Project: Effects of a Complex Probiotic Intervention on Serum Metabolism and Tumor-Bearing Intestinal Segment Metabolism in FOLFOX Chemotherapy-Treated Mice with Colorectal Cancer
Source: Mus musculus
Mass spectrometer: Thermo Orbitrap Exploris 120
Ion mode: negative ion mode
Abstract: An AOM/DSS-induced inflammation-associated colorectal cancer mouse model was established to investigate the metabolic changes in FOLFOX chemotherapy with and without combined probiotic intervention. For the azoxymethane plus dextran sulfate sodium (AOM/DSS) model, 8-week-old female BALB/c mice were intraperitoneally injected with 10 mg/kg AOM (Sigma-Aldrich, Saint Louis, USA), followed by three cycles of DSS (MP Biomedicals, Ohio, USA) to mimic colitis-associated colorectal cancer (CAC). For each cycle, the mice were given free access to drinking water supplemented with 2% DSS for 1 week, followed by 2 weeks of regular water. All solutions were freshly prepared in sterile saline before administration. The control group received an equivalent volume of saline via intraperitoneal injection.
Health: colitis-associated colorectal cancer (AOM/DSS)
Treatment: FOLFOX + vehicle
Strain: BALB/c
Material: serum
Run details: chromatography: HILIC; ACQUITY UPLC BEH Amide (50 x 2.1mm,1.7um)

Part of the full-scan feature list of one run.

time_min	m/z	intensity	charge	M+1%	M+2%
4.00	324.092	6.3e4	-	-	-
4.00	321.117	2.7e4	-	-	-
4.00	463.011	2.5e4	-	-	-
4.02	386.032	9.9e4	-	-	-
4.03	426.960	3.4e4	-	-	-
4.03	442.991	2.2e4	-	-	-
4.04	162.939	3.5e4	-	-	-
4.04	590.966	2.4e4	-	-	-
4.06	225.099	1.2e5	-	-	-
4.06	508.963	2.8e4	-	-	-
4.07	314.929	3.8e4	-	-	-
4.09	236.952	4.1e4	-	-	-
4.10	288.949	1.5e6	-	-	-
4.10	133.014	1.3e6	-	-	-
4.10	270.938	8.5e5	-	-	-
4.10	194.905	6.8e5	-	-	-
4.10	135.029	2.4e5	-	-	-
4.10	348.915	2.2e5	-	-	-
4.10	203.067	5.1e4	-	-	-
4.11	277.216	7.9e4	-	-	-
4.11	171.102	4.7e4	-	-	-
4.11	256.960	4.6e4	-	-	-
4.11	71.014	4.5e4	-	-	-
4.11	328.235	4.0e4	-	-	-
4.11	437.289	3.8e4	-	-	-
4.11	414.835	3.0e4	-	-	-
4.11	110.024	2.9e4	-	-	-
4.11	134.047	2.5e4	-	-	-
4.11	95.952	2.5e4	-	-	-
4.12	89.024	2.0e6	1	4	-
4.12	236.883	1.9e6	-	-	-
4.12	195.926	1.8e6	-	-	-
4.12	176.916	1.5e6	-	-	-
4.12	254.893	1.2e6	-	-	-
4.12	88.988	8.6e5	-	-	-
4.12	97.959	8.5e5	-	-	-
4.12	314.876	5.1e5	-	-	-
4.12	103.040	4.2e5	-	-	-
4.12	79.957	3.8e5	-	-	-
4.12	303.232	3.8e5	-	-	-
4.12	232.882	3.7e5	-	-	-
4.12	292.894	3.5e5	-	-	-
4.12	314.859	3.0e5	-	-	-
4.12	179.882	3.0e5	-	-	-
4.12	118.942	2.7e5	-	-	-
4.12	198.918	2.7e5	-	-	-
4.12	73.029	2.7e5	-	-	-
4.12	176.933	2.4e5	-	-	-
4.12	218.904	2.3e5	-	-	-
4.12	434.825	2.1e5	-	-	-
4.12	116.071	1.7e5	-	-	-
4.12	330.839	1.7e5	-	-	-
4.12	198.927	1.6e5	-	-	-
4.12	130.087	1.6e5	-	-	-
4.12	178.912	1.5e5	-	-	-
4.12	88.040	1.5e5	-	-	-
4.12	124.040	1.2e5	-	-	-
4.12	156.926	1.1e5	-	-	-
4.12	178.962	1.0e5	-	-	-
4.12	233.154	1.0e5	-	-	-
4.12	260.838	9.7e4	-	-	-
4.12	102.056	9.3e4	-	-	-
4.12	114.056	8.7e4	-	-	-
4.12	197.921	7.9e4	-	-	-
4.12	356.887	7.7e4	-	-	-
4.12	269.211	7.0e4	-	-	-
4.12	295.227	6.8e4	-	-	-
4.12	196.910	6.7e4	-	-	-
4.12	294.886	6.7e4	-	-	-
4.12	234.879	6.6e4	-	-	-
4.12	316.856	6.2e4	-	-	-
4.12	113.024	5.9e4	-	-	-
4.12	142.050	5.8e4	-	-	-
4.12	257.844	5.3e4	-	-	-
4.12	122.024	5.0e4	-	-	-
4.12	223.082	4.3e4	-	-	-
4.12	134.915	3.9e4	-	-	-
4.12	125.024	3.3e4	-	-	-
4.12	112.040	3.3e4	-	-	-
4.12	434.864	2.8e4	-	-	-
4.14	336.857	1.3e6	-	-	-
4.14	259.838	8.3e5	-	-	-
4.14	456.806	7.7e5	-	-	-
4.14	472.780	4.8e5	-	-	-
4.14	352.831	3.4e5	-	-	-
4.14	338.853	1.7e5	-	-	-
4.14	458.802	1.6e5	-	-	-
4.14	112.051	1.3e5	-	-	-
4.14	570.743	1.1e5	-	-	-
4.14	123.902	1.1e5	-	-	-
4.14	474.777	1.0e5	-	-	-
4.14	261.834	8.7e4	-	-	-
4.14	90.009	8.2e4	-	-	-
4.14	690.692	7.3e4	-	-	-
4.14	749.393	7.2e4	-	-	-
4.14	578.752	6.8e4	-	-	-
4.14	128.035	6.7e4	-	-	-
4.14	143.034	6.1e4	-	-	-
4.14	147.946	5.8e4	-	-	-
4.14	125.900	5.5e4	-	-	-
4.14	105.989	4.9e4	-	-	-
4.14	683.099	4.8e4	1	44	-
4.14	415.305	4.8e4	-	-	-
4.14	309.279	4.7e4	-	-	-
4.14	75.008	3.9e4	-	-	-
4.14	202.026	3.5e4	-	-	-
4.14	129.055	3.5e4	-	-	-
4.14	299.258	3.4e4	-	-	-
4.14	199.133	3.1e4	-	-	-
4.14	76.969	3.0e4	-	-	-
4.14	182.988	2.9e4	-	-	-
4.14	270.251	2.6e4	-	-	-
4.14	349.021	2.6e4	-	-	-
4.14	117.055	2.6e4	-	-	-
4.14	143.107	2.3e4	-	-	-
4.15	141.016	1.5e6	-	-	-
4.15	133.014	1.2e6	-	-	-
4.15	274.103	6.9e5	1	13	-
4.15	101.024	4.5e5	-	-	-
4.15	196.885	4.2e5	-	-	-
4.15	576.756	3.4e5	-	-	-
4.15	592.730	2.8e5	-	-	-
4.15	158.993	2.2e5	-	-	-
4.15	712.678	1.6e5	-	-	-
4.15	696.704	1.4e5	-	-	-
4.15	251.866	1.1e5	-	-	-
4.15	832.627	9.2e4	-	-	-
4.15	594.727	9.0e4	-	-	-
4.15	488.754	8.9e4	-	-	-
4.15	227.201	8.4e4	-	-	-
4.15	112.985	8.3e4	-	-	-
4.15	608.704	8.0e4	-	-	-
4.15	197.884	6.3e4	-	-	-
4.15	171.910	6.1e4	-	-	-
4.15	111.020	5.6e4	-	-	-
4.15	254.220	4.9e4	-	-	-
4.15	242.981	4.6e4	-	-	-
4.15	115.040	4.0e4	-	-	-
4.15	155.034	3.7e4	-	-	-
4.15	199.170	3.3e4	-	-	-
4.15	485.068	2.5e4	-	-	-
4.16	304.981	5.1e5	-	-	-
4.16	253.913	4.2e5	-	-	-
4.16	207.014	1.9e5	-	-	-
4.16	372.071	1.5e5	-	-	-
4.16	358.838	1.3e5	-	-	-
4.16	272.918	1.2e5	-	-	-
4.16	238.891	1.0e5	-	-	-
4.16	494.763	9.2e4	-	-	-
4.16	478.789	9.1e4	-	-	-
4.16	298.915	8.7e4	-	-	-
4.16	116.982	8.7e4	-	-	-
4.16	286.971	7.3e4	-	-	-
4.16	296.085	5.8e4	-	-	-
4.16	380.821	5.0e4	-	-	-
4.16	218.944	4.9e4	-	-	-
4.16	394.052	4.6e4	-	-	-
4.16	514.001	3.4e4	-	-	-
4.16	396.796	3.3e4	-	-	-
4.16	285.270	3.3e4	-	-	-
4.16	256.093	3.0e4	-	-	-
4.16	416.034	2.8e4	-	-	-
4.16	233.077	2.3e4	-	-	-
4.16	223.027	2.3e4	-	-	-
4.17	348.915	7.3e5	1	15	6
4.17	269.942	7.2e5	-	-	-
4.17	254.910	4.5e5	-	-	-
4.17	312.855	3.7e5	-	-	-
4.17	312.985	3.1e5	1	10	-
4.17	271.938	2.8e5	1	19	-
4.17	310.854	2.6e5	-	-	-
4.17	309.855	2.5e5	-	-	-
4.17	135.029	2.5e5	-	-	-
4.17	306.856	2.5e5	-	-	-
4.17	347.919	1.9e5	-	-	-
4.17	240.870	1.8e5	-	-	-
4.17	348.902	1.7e5	-	-	-
4.17	177.003	1.7e5	-	-	-
4.17	260.872	1.7e5	-	-	-
4.17	311.855	1.7e5	-	-	-
4.17	272.935	1.6e5	-	-	-
4.17	308.854	1.5e5	-	-	-
4.17	392.922	1.4e5	-	-	-
4.17	235.008	1.4e5	-	-	-
4.17	470.900	1.3e5	-	-	-
4.17	220.939	1.3e5	-	-	-
4.17	115.003	1.3e5	-	-	-
4.17	238.869	1.2e5	-	-	-
4.17	237.870	1.2e5	-	-	-
4.17	234.871	1.1e5	-	-	-
4.17	314.946	1.0e5	-	-	-
4.17	200.944	9.8e4	-	-	-
4.17	276.847	9.7e4	-	-	-
4.17	311.989	8.8e4	-	-	-
4.17	294.992	8.4e4	-	-	-
4.17	389.832	7.8e4	-	-	-
4.17	239.871	7.7e4	-	-	-
4.17	390.962	7.5e4	-	-	-
4.17	283.067	7.1e4	-	-	-
4.17	268.973	7.1e4	-	-	-
4.17	391.926	6.7e4	-	-	-
4.17	469.903	6.6e4	-	-	-
4.17	236.870	6.5e4	-	-	-
4.17	242.872	6.3e4	-	-	-
4.17	386.831	6.3e4	-	-	-
4.17	208.937	5.9e4	-	-	-
4.17	181.937	5.3e4	-	-	-
4.17	138.970	5.3e4	-	-	-
4.17	321.062	5.2e4	-	-	-
4.17	313.949	4.4e4	-	-	-
4.17	234.011	4.1e4	-	-	-
4.17	423.057	4.1e4	-	-	-
4.17	402.803	3.7e4	-	-	-
4.17	153.991	3.5e4	-	-	-
4.17	418.777	3.3e4	-	-	-
4.17	354.901	3.1e4	-	-	-
4.17	200.950	2.7e4	-	-	-
4.17	328.885	2.6e4	-	-	-
4.17	358.850	2.3e4	-	-	-
4.17	174.988	2.3e4	-	-	-
4.19	287.952	1.7e6	-	-	-
4.19	133.014	1.6e6	1	4	-
4.19	88.988	1.6e6	1	2	-
4.19	366.926	1.4e6	1	18	9
4.19	210.972	9.2e5	-	-	-
4.19	289.948	8.0e5	1	17	-
4.19	330.996	8.0e5	1	12	5
4.19	272.882	6.8e5	-	-	-
4.19	290.945	4.4e5	-	-	-
4.19	198.953	3.8e5	-	-	-
4.19	365.930	3.5e5	-	-	-
4.19	314.964	2.8e5	-	-	-
4.19	209.975	2.2e5	-	-	-
4.19	372.970	2.0e5	-	-	-
4.19	329.999	1.8e5	-	-	-
4.19	444.903	1.8e5	1	26	-
4.19	390.832	1.7e5	-	-	-
4.19	408.973	1.7e5	1	20	-
4.19	273.882	1.5e5	-	-	-
4.19	388.832	1.4e5	-	-	-
4.19	236.987	1.2e5	-	-	-
4.19	387.832	1.1e5	-	-	-
4.19	384.833	1.0e5	-	-	-
4.19	132.030	1.0e5	-	-	-
4.19	192.961	9.9e4	-	-	-
4.19	281.978	8.8e4	-	-	-
4.19	426.893	8.7e4	-	-	-
4.19	197.957	8.5e4	-	-	-
4.19	392.834	8.0e4	-	-	-
4.19	313.968	7.0e4	-	-	-
4.19	282.948	6.8e4	-	-	-
4.19	350.858	6.5e4	-	-	-
4.19	274.879	6.1e4	-	-	-
4.19	212.969	5.4e4	-	-	-
4.19	216.964	5.4e4	-	-	-
4.19	360.952	5.2e4	-	-	-
4.19	199.953	5.1e4	-	-	-
4.19	407.976	4.9e4	-	-	-
4.19	211.971	4.6e4	-	-	-
4.19	373.042	4.5e4	-	-	-
4.19	342.875	4.3e4	-	-	-
4.19	138.987	4.3e4	-	-	-
4.19	371.973	4.2e4	-	-	-
4.19	443.907	4.1e4	-	-	-
4.19	351.056	3.7e4	-	-	-
4.19	390.980	3.4e4	-	-	-
4.19	235.991	3.0e4	-	-	-
4.19	396.067	3.0e4	-	-	-
4.19	100.933	2.8e4	-	-	-
4.19	284.971	2.7e4	-	-	-
4.19	364.950	2.5e4	-	-	-
4.19	191.965	2.5e4	-	-	-
4.20	225.007	5.8e5	-	-	-
4.20	282.975	3.5e5	-	-	-
4.20	261.001	1.5e5	-	-	-
4.20	166.014	5.0e4	-	-	-
4.21	88.988	1.4e6	1	3	-
4.21	111.008	3.7e5	1	5	-
4.21	85.029	3.3e5	-	-	-
4.21	171.006	3.3e5	1	4	-
4.21	187.024	5.1e4	-	-	-
4.21	281.014	3.1e4	-	-	-
4.21	263.951	2.9e4	-	-	-
4.23	317.098	1.6e5	-	-	-
4.23	110.970	6.8e4	-	-	-
4.23	243.895	4.5e4	-	-	-
4.23	298.922	3.1e4	-	-	-
4.24	212.980	9.4e5	-	-	-
4.24	303.082	7.9e5	1	14	-
4.24	285.072	5.4e5	-	-	-
4.24	395.063	1.5e5	-	-	-
4.24	200.965	1.4e5	-	-	-
4.24	173.965	1.3e5	-	-	-
4.24	686.786	1.0e5	2	63	-
4.24	394.067	4.5e4	-	-	-
4.24	209.012	4.2e4	-	-	-
4.25	283.974	4.1e4	-	-	-
4.27	329.029	1.1e6	1	13	-
4.27	291.083	3.7e5	-	-	-
4.27	262.953	2.8e5	-	-	-
4.27	210.991	2.5e5	-	-	-
4.27	351.011	1.5e5	-	-	-
4.27	164.011	1.0e5	-	-	-
4.27	335.042	8.2e4	-	-	-
4.27	138.980	4.7e4	-	-	-
4.27	334.045	2.9e4	-	-	-
4.28	189.040	3.1e4	-	-	-
4.28	424.230	3.0e4	-	-	-
4.28	300.048	2.4e4	-	-	-
4.31	595.770	1.9e5	2	56	-
4.31	229.010	3.1e4	-	-	-
4.32	175.024	4.5e5	-	-	-
4.32	157.014	4.6e4	-	-	-
4.32	246.980	2.8e4	-	-	-
4.33	230.039	2.5e4	-	-	-
4.35	275.088	3.6e4	-	-	-
4.36	732.336	8.9e4	2	89	-
4.36	775.852	6.6e4	2	75	-
4.37	141.017	7.7e5	-	-	-
4.39	616.192	7.5e4	2	50	-
4.40	794.823	2.4e5	2	86	-
4.40	575.749	5.8e4	2	54	-
4.40	525.225	3.9e4	2	47	-
4.41	345.015	2.3e4	-	-	-
4.44	710.815	4.3e5	2	68	-
4.44	673.280	1.1e5	2	68	-
4.44	696.294	3.1e4	-	-	-
4.44	721.806	3.1e4	2	59	-
4.45	660.291	2.1e5	2	63	-
4.45	344.957	2.3e4	-	-	-
4.47	403.146	2.9e4	-	-	-
4.50	174.988	3.7e5	1	5	-
4.50	688.287	3.2e4	2	74	-
4.50	494.682	3.1e4	2	58	-
4.52	781.317	7.5e5	2	77	-
4.52	239.039	1.0e5	-	-	-
4.52	792.308	6.7e4	2	69	-
4.52	520.543	5.2e4	3	105	-
4.52	817.841	2.5e4	-	-	-
4.54	101.024	7.1e5	1	5	-
4.54	696.282	1.3e5	2	62	-
4.55	803.828	1.9e5	2	102	-
4.55	789.829	5.1e4	-	-	-
4.55	191.055	2.6e4	-	-	-
4.56	88.988	1.3e6	-	-	-
4.56	768.327	1.2e6	2	79	-
4.56	141.016	1.1e6	-	-	-
4.56	829.842	3.8e5	2	79	-
4.56	545.565	2.5e5	3	98	-
4.56	117.019	1.8e5	-	-	-
4.56	90.984	1.5e5	-	-	-
4.56	147.029	1.3e5	-	-	-
4.56	91.040	1.1e5	-	-	-
4.56	840.832	1.1e5	2	83	-
4.56	837.828	1.1e5	2	90	-
4.56	787.315	9.3e4	2	69	-
4.56	859.367	8.7e4	2	82	-
4.56	254.014	8.0e4	-	-	-
4.56	779.318	7.6e4	2	78	-
4.56	848.819	7.4e4	2	87	-
4.56	511.883	6.7e4	3	89	-
4.56	868.410	6.7e4	2	77	-
4.56	121.029	6.2e4	-	-	-
4.56	101.981	6.1e4	-	-	-
4.56	91.095	5.4e4	-	-	-
4.56	259.022	5.4e4	-	-	-
4.56	161.009	5.0e4	-	-	-
4.56	154.975	4.5e4	-	-	-
4.56	85.370	4.5e4	-	-	-
4.56	859.810	4.2e4	2	111	-
4.56	851.824	3.7e4	2	111	-
4.56	85.426	3.3e4	-	-	-
4.56	889.818	3.3e4	-	-	-
4.56	99.008	3.2e4	-	-	-
4.56	305.022	3.0e4	-	-	-
4.56	253.018	2.9e4	-	-	-
4.56	878.827	2.9e4	2	99	-
4.56	75.008	2.6e4	-	-	-
4.57	116.928	1.3e5	-	-	-
4.57	178.983	3.9e4	-	-	-
4.57	673.704	2.9e4	2	67	-
4.57	387.025	2.4e4	-	-	-
4.58	796.322	1.9e5	2	85	-
4.58	299.005	3.4e4	-	-	-
4.58	239.016	3.2e4	-	-	-
4.58	181.009	2.6e4	-	-	-
4.60	896.901	4.0e5	2	86	-
4.60	899.876	6.2e4	-	-	-
4.60	846.379	4.3e4	2	54	-
4.60	163.024	4.2e4	-	-	-
4.60	597.599	3.6e4	3	92	-
4.60	274.975	3.4e4	-	-	-
4.60	181.014	3.1e4	-	-	-
4.60	907.893	2.8e4	-	-	-
4.61	804.319	7.3e5	2	76	-
4.61	195.050	1.3e5	-	-	-
4.61	815.310	6.1e4	1	35	-
4.61	1089.149	2.7e4	-	-	-
4.62	196.994	1.3e5	-	-	-
4.62	304.999	4.8e4	-	-	-
